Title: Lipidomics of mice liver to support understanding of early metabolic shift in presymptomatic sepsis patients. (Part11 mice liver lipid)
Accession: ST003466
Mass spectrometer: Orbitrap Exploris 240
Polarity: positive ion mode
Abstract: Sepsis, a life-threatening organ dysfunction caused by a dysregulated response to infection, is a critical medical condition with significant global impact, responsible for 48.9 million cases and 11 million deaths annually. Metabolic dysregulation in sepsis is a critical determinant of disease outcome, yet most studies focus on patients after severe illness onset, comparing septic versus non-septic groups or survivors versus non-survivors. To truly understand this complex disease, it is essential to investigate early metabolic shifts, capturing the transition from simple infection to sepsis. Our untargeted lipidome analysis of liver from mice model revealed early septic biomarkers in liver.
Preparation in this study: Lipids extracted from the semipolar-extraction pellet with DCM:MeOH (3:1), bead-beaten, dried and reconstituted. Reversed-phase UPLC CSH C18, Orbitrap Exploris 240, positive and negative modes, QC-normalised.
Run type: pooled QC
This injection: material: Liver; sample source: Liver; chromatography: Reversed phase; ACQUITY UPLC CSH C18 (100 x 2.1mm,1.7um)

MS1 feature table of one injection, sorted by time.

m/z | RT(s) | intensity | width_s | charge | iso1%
864.266 | 570 | 3.0e6 | 9 | 1 | 74
860.329 | 570 | 2.3e6 | 10 | 1 | 81
819.178 | 570 | 2.3e6 | 10 | 1 | 62
850.308 | 570 | 2.0e6 | 8 | 1 | 40
299.062 | 570 | 1.3e6 | 10 | 1 | 28
820.584 | 570 | 7.3e5 | 10 | - | -
204.567 | 570 | 4.1e5 | 9 | - | -
742.195 | 570 | 2.6e6 | 8 | 1 | 64
876.341 | 570 | 2.1e6 | 10 | - | -
819.199 | 570 | 1.8e6 | 8 | - | -
783.638 | 570 | 5.8e5 | 13 | 1 | 74
959.278 | 570 | 4.8e5 | 11 | - | -
268.979 | 570 | 4.4e5 | 12 | - | -
464.749 | 570 | 4.4e5 | 6 | - | -
360.029 | 570 | 4.2e5 | 5 | - | -
741.194 | 571 | 2.9e6 | 10 | - | -
844.293 | 571 | 1.0e6 | 5 | - | -
839.211 | 571 | 9.5e5 | 11 | 1 | 80
355.070 | 571 | 8.9e5 | 11 | - | -
859.306 | 571 | 7.6e5 | 11 | - | -
834.679 | 571 | 5.9e5 | 11 | - | -
752.561 | 571 | 5.2e5 | 5 | - | -
878.340 | 571 | 5.2e5 | 10 | - | -
758.222 | 571 | 4.8e5 | 5 | - | -
833.295 | 571 | 4.5e5 | 8 | - | -
204.823 | 571 | 4.3e5 | 8 | - | -
865.320 | 571 | 4.2e5 | 5 | - | -
955.283 | 572 | 4.2e6 | 12 | 1 | 95
982.311 | 572 | 3.8e6 | 11 | 1 | 80
849.310 | 572 | 3.8e6 | 9 | - | -
802.162 | 572 | 2.4e6 | 12 | 1 | 74
969.299 | 572 | 1.9e6 | 12 | 1 | 80
915.117 | 572 | 1.2e6 | 9 | - | -
933.202 | 572 | 1.1e6 | 10 | 1 | 67
359.029 | 572 | 9.2e5 | 10 | - | -
985.237 | 572 | 8.4e5 | 15 | - | -
910.225 | 572 | 8.2e5 | 10 | - | -
908.241 | 572 | 7.1e5 | 12 | - | -
819.638 | 572 | 5.3e5 | 12 | - | -
901.184 | 572 | 5.2e5 | 9 | - | -
930.247 | 572 | 2.9e6 | 11 | - | -
801.161 | 572 | 2.7e6 | 12 | - | -
947.180 | 572 | 1.1e6 | 12 | 1 | 95
868.266 | 572 | 4.6e5 | 10 | - | -
893.212 | 573 | 2.7e6 | 12 | - | -
968.294 | 573 | 1.8e6 | 10 | - | -
932.203 | 573 | 1.2e6 | 10 | - | -
916.117 | 573 | 1.2e6 | 10 | - | -
917.116 | 573 | 1.1e6 | 7 | 1 | 61
954.281 | 574 | 4.5e6 | 12 | - | -
931.198 | 574 | 1.2e6 | 9 | - | -
1004.258 | 574 | 1.0e6 | 13 | 1 | 43
986.308 | 574 | 9.3e5 | 10 | 1 | 59
615.181 | 574 | 6.6e5 | 8 | - | -
1058.327 | 574 | 6.0e5 | 8 | 1 | 60
972.292 | 574 | 5.3e5 | 5 | - | -
920.201 | 574 | 4.9e5 | 9 | - | -
965.227 | 574 | 4.0e5 | 7 | - | -
1044.202 | 574 | 2.9e6 | 13 | - | -
911.222 | 574 | 6.9e5 | 7 | - | -
702.212 | 574 | 5.9e5 | 48 | - | -
953.248 | 574 | 5.7e5 | 8 | - | -
1000.268 | 575 | 2.9e6 | 11 | 1 | 96
937.235 | 575 | 1.6e6 | 8 | 1 | 84
936.304 | 575 | 1.2e6 | 8 | 1 | 90
875.183 | 575 | 5.5e5 | 8 | - | -
1003.264 | 576 | 1.6e6 | 12 | - | -
1057.329 | 576 | 7.5e5 | 8 | - | -
1056.331 | 576 | 5.3e5 | 10 | - | -
876.183 | 576 | 5.1e5 | 8 | - | -
1046.204 | 576 | 2.7e6 | 12 | - | -
1028.172 | 576 | 1.1e6 | 18 | 1 | 90
1101.265 | 576 | 8.2e5 | 8 | 1 | 71
1049.199 | 577 | 5.5e5 | 11 | - | -
540.526 | 578 | 1.3e6 | 10 | 1 | 18
1028.298 | 578 | 7.3e5 | 3 | - | -
1100.268 | 578 | 6.9e5 | 11 | - | -
1072.229 | 578 | 6.0e5 | 9 | 1 | 70
371.241 | 578 | 4.3e5 | 11 | - | -
1030.298 | 578 | 3.8e5 | 6 | 1 | 81
576.475 | 578 | 2.2e6 | 7 | 1 | 36
1098.011 | 578 | 1.2e6 | 5 | 1 | 77
994.558 | 578 | 5.1e5 | 15 | - | -
862.633 | 578 | 4.1e5 | 6 | - | -
611.608 | 579 | 2.2e6 | 8 | 1 | 45
597.593 | 579 | 4.0e5 | 7 | - | -
539.523 | 580 | 4.4e6 | 10 | - | -
830.073 | 580 | 1.3e6 | 10 | - | -
807.573 | 580 | 6.4e5 | 9 | 2 | 85
1370.094 | 580 | 1.5e6 | 6 | 1 | 101
900.571 | 580 | 1.1e6 | 14 | - | -
1134.199 | 580 | 7.5e5 | 14 | 1 | 77
768.554 | 581 | 1.9e6 | 8 | 1 | 45
836.514 | 581 | 4.3e5 | 6 | - | -
821.592 | 581 | 1.6e6 | 9 | 2 | 96
829.576 | 581 | 1.2e6 | 9 | - | -
1132.202 | 581 | 8.5e5 | 14 | - | -
790.559 | 581 | 4.7e5 | 6 | - | -
810.472 | 582 | 2.5e6 | 10 | - | -
1226.882 | 582 | 1.2e6 | 9 | - | -
830.503 | 582 | 1.1e6 | 14 | - | -
1261.379 | 582 | 1.0e6 | 6 | - | -
890.540 | 582 | 9.0e5 | 12 | - | -
651.533 | 582 | 7.3e5 | 5 | - | -
831.541 | 582 | 6.8e5 | 6 | 2 | 98
982.332 | 582 | 5.8e5 | 7 | - | -
770.562 | 582 | 5.7e5 | 6 | - | -
967.567 | 582 | 5.3e5 | 16 | - | -
825.557 | 582 | 5.1e5 | 12 | - | -
1104.170 | 583 | 5.3e6 | 11 | - | -
203.086 | 583 | 2.2e6 | 9 | - | -
1160.233 | 583 | 1.3e6 | 9 | 1 | 93
1163.233 | 583 | 8.7e5 | 10 | 1 | 74
770.606 | 583 | 7.5e5 | 10 | - | -
1228.358 | 583 | 5.3e5 | 6 | - | -
1005.246 | 583 | 4.4e5 | 12 | - | -
814.535 | 583 | 4.3e6 | 12 | 1 | 62
894.556 | 583 | 1.5e6 | 14 | 1 | 77
833.087 | 583 | 1.4e6 | 10 | - | -
202.653 | 583 | 1.3e6 | 10 | 2 | 23
820.550 | 583 | 1.0e6 | 10 | 2 | 105
806.571 | 583 | 8.7e5 | 12 | - | -
1227.387 | 583 | 7.5e5 | 9 | - | -
1229.354 | 583 | 7.2e5 | 8 | - | -
1234.869 | 583 | 7.1e5 | 7 | - | -
202.904 | 583 | 6.9e5 | 10 | - | -
632.524 | 583 | 6.9e5 | 7 | - | -
202.647 | 583 | 6.0e5 | 10 | - | -
1275.872 | 583 | 5.8e5 | 4 | - | -
202.775 | 583 | 3.7e5 | 5 | - | -
811.475 | 584 | 1.3e6 | 7 | - | -
865.640 | 584 | 1.1e6 | 9 | 1 | 66
1260.881 | 584 | 9.6e5 | 8 | - | -
424.778 | 584 | 9.5e5 | 11 | - | -
1133.202 | 584 | 9.5e5 | 10 | - | -
1237.878 | 584 | 8.9e5 | 3 | - | -
901.576 | 584 | 7.9e5 | 14 | - | -
864.072 | 584 | 5.3e5 | 7 | - | -
202.898 | 584 | 5.1e5 | 9 | - | -
907.240 | 584 | 4.2e5 | 8 | - | -
927.269 | 585 | 4.1e6 | 12 | - | -
808.583 | 585 | 3.7e6 | 14 | - | -
1162.233 | 585 | 1.3e6 | 11 | - | -
868.654 | 585 | 6.5e5 | 12 | - | -
1225.347 | 585 | 5.1e5 | 6 | 2 | 182
929.268 | 585 | 1.1e6 | 7 | - | -
830.578 | 585 | 7.9e5 | 10 | - | -
790.612 | 585 | 6.8e5 | 9 | - | -
876.504 | 585 | 6.2e5 | 10 | - | -
227.452 | 585 | 5.1e5 | 4 | - | -
981.335 | 585 | 5.1e5 | 27 | - | -
812.023 | 585 | 4.7e5 | 6 | - | -
482.405 | 585 | 3.9e5 | 11 | - | -
811.682 | 586 | 1.6e6 | 5 | - | -
815.615 | 586 | 9.8e5 | 10 | - | -
962.538 | 586 | 5.5e5 | 16 | - | -
892.543 | 586 | 5.5e5 | 14 | - | -
425.279 | 586 | 5.4e5 | 14 | - | -
980.335 | 586 | 4.9e5 | 14 | - | -
776.234 | 587 | 6.6e5 | 4 | - | -
809.585 | 587 | 2.0e6 | 14 | - | -
850.563 | 587 | 1.8e6 | 13 | - | -
824.556 | 587 | 1.2e6 | 8 | - | -
883.688 | 587 | 1.0e6 | 12 | - | -
786.696 | 587 | 6.3e5 | 3 | - | -
894.071 | 587 | 5.7e5 | 7 | - | -
928.213 | 587 | 5.7e5 | 8 | - | -
1195.221 | 587 | 4.5e5 | 9 | - | -
921.203 | 588 | 3.3e6 | 6 | - | -
920.201 | 588 | 3.1e6 | 6 | - | -
878.159 | 588 | 2.5e6 | 10 | 1 | 88
859.603 | 588 | 9.9e5 | 7 | - | -
862.250 | 588 | 8.0e5 | 10 | 1 | 83
874.571 | 588 | 5.3e5 | 5 | - | -
877.158 | 589 | 2.7e6 | 14 | - | -
966.561 | 589 | 7.9e5 | 16 | - | -
895.071 | 589 | 7.1e5 | 7 | - | -
890.282 | 589 | 4.7e6 | 10 | 1 | 83
818.568 | 589 | 2.5e6 | 10 | 1 | 49
1196.218 | 589 | 5.0e5 | 10 | - | -
371.240 | 589 | 4.3e5 | 16 | - | -
901.135 | 590 | 2.2e6 | 8 | 1 | 61
858.598 | 590 | 1.3e6 | 8 | - | -
854.249 | 590 | 3.9e5 | 13 | - | -
869.655 | 590 | 3.7e5 | 3 | - | -
895.096 | 590 | 3.7e5 | 5 | 1 | 79
915.116 | 591 | 4.5e6 | 8 | 1 | 82
900.140 | 591 | 2.3e6 | 8 | - | -
820.579 | 591 | 5.0e5 | 5 | - | -
954.301 | 591 | 3.6e5 | 9 | - | -
899.140 | 592 | 2.0e6 | 8 | - | -
903.139 | 592 | 7.3e5 | 8 | 1 | 47
908.201 | 592 | 6.3e5 | 6 | 1 | 83
300.145 | 593 | 5.6e5 | 135 | - | -
1090.246 | 593 | 3.9e5 | 8 | - | -
1072.234 | 593 | 1.8e6 | 10 | 1 | 97
1086.249 | 593 | 7.6e5 | 9 | 1 | 90
1102.265 | 594 | 1.3e6 | 9 | - | -
582.509 | 594 | 9.9e5 | 9 | - | -
603.439 | 594 | 6.7e5 | 10 | - | -
1104.261 | 594 | 5.7e5 | 11 | 1 | 44
1065.132 | 594 | 4.4e5 | 7 | 1 | 104
604.442 | 594 | 4.4e5 | 9 | - | -
880.285 | 594 | 4.2e5 | 11 | 1 | 65
815.214 | 594 | 2.4e6 | 10 | 1 | 79
1048.201 | 594 | 1.9e6 | 12 | - | -
852.249 | 594 | 1.3e6 | 16 | 1 | 56
587.465 | 594 | 9.2e5 | 10 | 1 | 41
1103.266 | 596 | 8.3e5 | 11 | - | -
878.285 | 596 | 6.6e5 | 11 | 1 | 86
1050.204 | 596 | 3.6e5 | 14 | - | -
1100.267 | 597 | 1.1e6 | 11 | 1 | 106
936.304 | 597 | 6.3e5 | 13 | - | -
1031.278 | 600 | 1.7e6 | 7 | 1 | 78
1060.307 | 600 | 1.0e6 | 12 | 1 | 66
1044.296 | 600 | 6.7e5 | 14 | - | -
937.306 | 600 | 6.2e5 | 13 | - | -
938.304 | 600 | 6.2e5 | 11 | 1 | 52
1030.278 | 600 | 1.6e6 | 8 | - | -
1058.311 | 600 | 1.1e6 | 10 | - | -
709.514 | 600 | 4.9e5 | 8 | 1 | 37
1046.292 | 600 | 4.4e5 | 7 | 1 | 81
760.237 | 601 | 2.9e6 | 11 | 1 | 66
1002.247 | 601 | 2.7e6 | 10 | 1 | 93
1059.310 | 602 | 1.2e6 | 9 | - | -
722.529 | 602 | 5.7e5 | 8 | 1 | 54
848.616 | 602 | 1.1e6 | 13 | 1 | 53
970.556 | 602 | 8.8e5 | 15 | - | -
1004.248 | 603 | 2.6e6 | 10 | 1 | 55
866.543 | 603 | 9.0e5 | 14 | - | -
893.560 | 603 | 7.0e5 | 7 | - | -
1045.289 | 603 | 5.9e5 | 14 | - | -
990.187 | 603 | 5.2e5 | 4 | - | -
929.249 | 604 | 5.9e5 | 8 | - | -
1006.527 | 604 | 4.8e5 | 10 | - | -
733.620 | 604 | 4.5e5 | 10 | - | -
862.634 | 604 | 3.8e5 | 11 | - | -
840.069 | 604 | 1.3e6 | 12 | - | -
1007.244 | 604 | 3.8e5 | 5 | - | -
768.555 | 605 | 4.4e6 | 10 | 1 | 51
876.570 | 605 | 2.1e6 | 14 | - | -
826.558 | 605 | 1.9e6 | 12 | - | -
203.086 | 605 | 1.8e6 | 10 | - | -
810.085 | 605 | 7.1e5 | 9 | - | -
944.564 | 605 | 6.6e5 | 5 | - | -
904.546 | 605 | 5.4e5 | 5 | - | -
798.091 | 606 | 3.1e6 | 9 | 2 | 64
818.609 | 606 | 1.6e6 | 9 | 1 | 54
1240.360 | 606 | 1.0e6 | 10 | - | -
1240.858 | 606 | 7.2e5 | 9 | - | -
1249.373 | 606 | 6.6e5 | 8 | - | -
867.541 | 606 | 4.9e5 | 15 | - | -
830.641 | 606 | 4.4e5 | 5 | - | -
805.575 | 606 | 3.1e6 | 9 | 2 | 104
787.480 | 606 | 1.5e6 | 10 | - | -
748.587 | 606 | 1.1e6 | 8 | - | -
787.453 | 606 | 7.6e5 | 10 | - | -
702.214 | 606 | 6.1e5 | 20 | 1 | 68
843.085 | 606 | 5.5e5 | 7 | - | -
928.531 | 606 | 4.4e5 | 14 | - | -
1190.889 | 607 | 3.3e6 | 7 | 1 | 48
827.561 | 607 | 8.8e5 | 10 | - | -
203.081 | 607 | 8.2e5 | 12 | - | -
939.541 | 607 | 7.6e5 | 13 | - | -
794.606 | 607 | 6.6e5 | 10 | - | -
971.560 | 607 | 6.4e5 | 14 | - | -
868.545 | 607 | 5.4e5 | 14 | - | -
989.240 | 608 | 3.5e6 | 10 | 1 | 44
809.084 | 608 | 3.2e6 | 10 | - | -
797.592 | 608 | 3.1e6 | 9 | 1 | 64
871.559 | 608 | 1.8e6 | 13 | 1 | 37
839.569 | 608 | 1.5e6 | 11 | 1 | 46
859.691 | 608 | 1.5e6 | 10 | 1 | 52
1198.374 | 608 | 1.4e6 | 7 | 2 | 139
967.211 | 608 | 1.2e6 | 8 | 1 | 74
1239.872 | 608 | 9.4e5 | 7 | - | -
892.545 | 608 | 8.1e5 | 9 | - | -
1241.354 | 608 | 6.8e5 | 9 | - | -
1010.247 | 608 | 6.2e5 | 9 | - | -
922.516 | 608 | 6.1e5 | 12 | - | -
860.522 | 608 | 5.4e5 | 16 | - | -
854.576 | 608 | 5.1e5 | 14 | - | -
807.075 | 608 | 5.1e5 | 9 | - | -
822.087 | 608 | 5.0e5 | 9 | - | -
1228.356 | 608 | 4.4e5 | 6 | - | -
1224.377 | 608 | 1.9e6 | 8 | 2 | 149
412.778 | 608 | 1.6e6 | 13 | 2 | 55
1201.380 | 608 | 1.4e6 | 7 | 2 | 135
942.559 | 608 | 1.2e6 | 15 | 1 | 55
1226.382 | 608 | 8.5e5 | 5 | - | -
855.574 | 608 | 7.2e5 | 10 | - | -
1266.853 | 608 | 6.9e5 | 10 | - | -
1203.384 | 608 | 6.6e5 | 7 | - | -
1108.170 | 608 | 5.1e5 | 5 | - | -
1259.348 | 608 | 4.7e5 | 5 | - | -
945.576 | 608 | 3.8e5 | 10 | - | -
1191.388 | 609 | 2.5e6 | 7 | 1 | 34
1041.298 | 609 | 2.3e6 | 10 | 1 | 93
1190.387 | 609 | 1.7e6 | 7 | - | -
1028.287 | 609 | 1.4e6 | 15 | 1 | 74
877.573 | 609 | 1.3e6 | 13 | - | -
927.252 | 609 | 1.2e6 | 9 | - | -
938.539 | 609 | 1.1e6 | 16 | - | -
799.093 | 609 | 1.0e6 | 8 | - | -
991.189 | 609 | 9.8e5 | 11 | - | -
1202.882 | 609 | 9.7e5 | 7 | - | -
1232.363 | 609 | 8.7e5 | 9 | 2 | 126
821.275 | 609 | 5.8e5 | 8 | - | -
718.538 | 610 | 5.0e6 | 14 | 1 | 48
870.552 | 610 | 3.1e6 | 12 | - | -
1225.883 | 610 | 2.3e6 | 7 | - | -
1040.301 | 610 | 2.2e6 | 12 | - | -
806.575 | 610 | 1.9e6 | 11 | 1 | 30
1026.281 | 610 | 1.7e6 | 12 | - | -
786.777 | 610 | 1.0e6 | 10 | - | -
906.547 | 610 | 7.9e5 | 14 | - | -
1011.250 | 610 | 8.1e5 | 10 | - | -
1000.260 | 610 | 5.9e5 | 7 | - | -
227.449 | 610 | 5.6e5 | 10 | - | -
875.183 | 610 | 3.9e5 | 6 | - | -
1032.275 | 610 | 3.8e5 | 9 | - | -
990.189 | 611 | 7.9e5 | 7 | - | -
477.756 | 611 | 5.5e5 | 6 | - | -
1044.284 | 611 | 5.5e5 | 7 | - | -
1263.855 | 611 | 4.7e5 | 4 | - | -
815.624 | 612 | 8.3e5 | 10 | - | -
844.652 | 612 | 7.1e5 | 16 | - | -
1449.089 | 612 | 4.5e5 | 6 | - | -
1399.072 | 612 | 4.2e5 | 5 | 1 | 90
1005.168 | 613 | 1.8e6 | 14 | 1 | 95
1027.286 | 613 | 1.5e6 | 15 | - | -
1051.203 | 613 | 7.2e5 | 9 | - | -
992.189 | 613 | 6.0e5 | 13 | 1 | 59
845.654 | 614 | 4.6e5 | 7 | - | -
658.540 | 614 | 3.8e6 | 11 | 1 | 47
1088.249 | 614 | 1.0e6 | 10 | - | -
679.471 | 615 | 2.1e6 | 8 | - | -
636.556 | 615 | 1.2e6 | 7 | 1 | 37
686.572 | 615 | 1.0e6 | 6 | 1 | 36
728.230 | 615 | 1.0e6 | 12 | 1 | 73
1070.219 | 615 | 6.8e5 | 8 | 1 | 102
608.525 | 615 | 4.6e6 | 9 | - | -
1100.266 | 615 | 4.1e6 | 12 | - | -
1072.233 | 615 | 3.4e6 | 9 | 1 | 95
1105.260 | 615 | 9.2e5 | 9 | 1 | 36
796.581 | 615 | 6.6e5 | 10 | - | -
1090.248 | 615 | 5.0e5 | 7 | - | -
610.532 | 615 | 4.9e5 | 10 | - | -
700.588 | 615 | 4.6e5 | 5 | 1 | 51
650.573 | 615 | 4.2e5 | 6 | 1 | 45
613.480 | 616 | 3.6e6 | 7 | 1 | 42
629.454 | 616 | 2.7e6 | 8 | 1 | 46
663.496 | 616 | 2.2e6 | 8 | 1 | 50
1065.132 | 616 | 4.3e5 | 6 | 1 | 92
1101.266 | 617 | 4.3e6 | 11 | 1 | 91
1089.248 | 617 | 6.8e5 | 10 | - | -
1086.250 | 618 | 1.1e6 | 9 | 1 | 107
1067.132 | 618 | 4.4e5 | 8 | - | -
802.284 | 619 | 2.9e6 | 8 | - | -
1134.198 | 620 | 8.8e5 | 7 | 1 | 68
816.300 | 620 | 5.4e5 | 7 | - | -
795.182 | 620 | 3.6e5 | 3 | - | -
1148.217 | 621 | 4.0e5 | 3 | - | -
803.285 | 621 | 2.2e6 | 8 | 1 | 81
1161.232 | 621 | 1.9e6 | 8 | 1 | 107
760.237 | 621 | 1.6e6 | 14 | - | -
954.279 | 621 | 1.5e6 | 8 | 1 | 94
839.173 | 621 | 1.2e6 | 10 | - | -
876.266 | 622 | 5.3e6 | 8 | - | -
855.149 | 622 | 3.8e6 | 8 | 1 | 77
928.249 | 622 | 1.9e6 | 14 | - | -
1133.201 | 622 | 8.7e5 | 7 | - | -
868.247 | 622 | 6.9e5 | 3 | - | -
933.203 | 622 | 4.2e5 | 4 | - | -
1104.171 | 623 | 3.5e6 | 10 | 1 | 95
890.282 | 623 | 2.1e6 | 10 | - | -
983.315 | 623 | 1.6e6 | 8 | 1 | 87
892.284 | 623 | 1.4e6 | 10 | 1 | 63
841.172 | 623 | 1.4e6 | 5 | - | -
957.280 | 623 | 7.8e5 | 4 | - | -
745.261 | 623 | 5.4e5 | 3 | - | -
817.299 | 623 | 4.2e5 | 6 | - | -
1160.232 | 623 | 2.2e6 | 8 | - | -
880.264 | 623 | 1.1e6 | 7 | - | -
1164.230 | 623 | 1.0e6 | 6 | - | -
877.267 | 624 | 4.5e6 | 10 | 1 | 80
860.235 | 624 | 3.4e6 | 8 | - | -
927.251 | 624 | 2.4e6 | 12 | - | -
761.239 | 624 | 1.3e6 | 11 | 1 | 65
801.161 | 624 | 1.1e6 | 8 | - | -
982.311 | 625 | 2.0e6 | 8 | - | -
891.282 | 625 | 1.7e6 | 12 | - | -
718.575 | 625 | 1.5e6 | 6 | - | -
1163.231 | 625 | 1.3e6 | 8 | - | -
956.279 | 625 | 1.2e6 | 8 | - | -
803.158 | 625 | 1.1e6 | 5 | - | -
249.568 | 625 | 1.0e6 | 5 | - | -
685.559 | 625 | 8.6e5 | 6 | - | -
861.236 | 626 | 2.4e6 | 9 | - | -
1045.333 | 626 | 2.0e6 | 12 | - | -
